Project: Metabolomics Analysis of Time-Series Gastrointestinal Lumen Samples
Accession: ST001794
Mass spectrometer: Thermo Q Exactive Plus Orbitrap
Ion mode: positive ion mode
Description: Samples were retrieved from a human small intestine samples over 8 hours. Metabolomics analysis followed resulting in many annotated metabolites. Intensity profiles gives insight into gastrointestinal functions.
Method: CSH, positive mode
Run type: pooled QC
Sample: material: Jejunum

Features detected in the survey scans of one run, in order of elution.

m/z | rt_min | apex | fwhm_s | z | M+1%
687.6079 | 10.09 | 2.0e5 | 5 | - | -
214.1062 | 10.10 | 5.3e5 | 16 | - | -
841.6717 | 10.11 | 1.2e5 | 5 | - | -
139.1235 | 10.12 | 7.0e5 | 3 | - | -
598.8505 | 10.12 | 3.1e5 | 125 | - | -
826.7018 | 10.12 | 2.4e5 | 4 | - | -
685.5349 | 10.12 | 1.6e5 | 4 | 1 | 55
799.6814 | 10.12 | 1.6e5 | 5 | - | -
820.7419 | 10.12 | 2.0e5 | 5 | 1 | 60
214.0352 | 10.13 | 7.0e5 | 2 | - | -
366.3744 | 10.13 | 1.7e5 | 2 | - | -
478.8456 | 10.13 | 1.6e5 | 12 | - | -
159.0272 | 10.13 | 1.4e5 | 33 | - | -
214.1493 | 10.14 | 7.8e5 | 4 | - | -
669.5612 | 10.14 | 4.2e5 | 5 | 1 | 47
825.6980 | 10.14 | 3.8e5 | 5 | - | -
1277.3562 | 10.14 | 1.5e5 | 3 | 1 | 80
125.1079 | 10.15 | 6.1e5 | 47 | - | -
214.1134 | 10.15 | 1.8e5 | 5 | - | -
666.8387 | 10.15 | 1.7e5 | 3 | - | -
702.8665 | 10.15 | 1.6e5 | 6 | - | -
852.7167 | 10.15 | 1.8e5 | 6 | - | -
214.0314 | 10.17 | 6.7e5 | 9 | - | -
851.7145 | 10.17 | 3.0e5 | 5 | - | -
214.9574 | 10.17 | 1.8e5 | 8 | - | -
213.2289 | 10.17 | 1.7e5 | 4 | - | -
846.7577 | 10.18 | 1.6e5 | 5 | 1 | 65
196.1599 | 10.20 | 1.6e5 | 9 | - | -
139.1235 | 10.21 | 8.3e5 | 23 | - | -
227.2074 | 10.21 | 1.5e5 | 12 | - | -
216.0817 | 10.21 | 1.4e5 | 3 | - | -
302.1418 | 10.21 | 1.2e5 | 3 | - | -
877.7297 | 10.22 | 8.2e5 | 6 | 1 | 56
196.1666 | 10.22 | 4.2e5 | 3 | - | -
872.7744 | 10.22 | 4.0e5 | 7 | 1 | 69
893.7034 | 10.22 | 2.4e5 | 4 | 1 | 55
196.1809 | 10.23 | 1.7e5 | 11 | - | -
198.1967 | 10.23 | 1.4e5 | 6 | - | -
214.0680 | 10.24 | 1.3e5 | 3 | - | -
214.1457 | 10.26 | 6.8e5 | 5 | - | -
